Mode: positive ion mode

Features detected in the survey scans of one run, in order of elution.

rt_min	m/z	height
8.01	547.291	2.7e1
8.01	487.287	2.3e1
8.01	637.253	1.5e1
8.02	551.326	3.0e1
8.02	641.252	2.5e1
8.02	299.241	2.7e1
8.02	636.231	2.4e1
8.04	565.296	1.6e1
8.04	112.958	1.3e1
8.04	169.986	1.3e1
8.04	143.958	1.2e1
8.05	568.328	4.7e1
8.05	111.987	2.3e1
8.08	182.986	2.5e1
8.08	110.018	2.3e1
8.08	184.988	1.2e1
8.10	557.166	1.1e1
8.12	171.998	1.4e1
8.13	467.278	1.4e1
8.13	1461.198	1.2e1
8.14	155.006	2.6e1
8.14	130.008	1.3e1
8.15	115.966	2.1e1
8.15	169.980	1.3e1
8.19	117.964	1.2e1
8.20	102.093	2.3e1
8.22	111.521	1.6e1
8.23	115.970	2.5e1
8.24	169.977	1.3e1
8.24	110.020	3.1e1
8.26	158.006	2.0e1
8.30	186.964	4.5e1
8.30	228.200	3.9e1
8.32	111.985	2.0e1
8.34	114.973	1.4e1
8.34	366.161	1.1e1
8.35	228.204	3.4e1
8.35	201.009	2.7e1
8.35	143.963	1.7e1
8.36	186.961	3.4e1
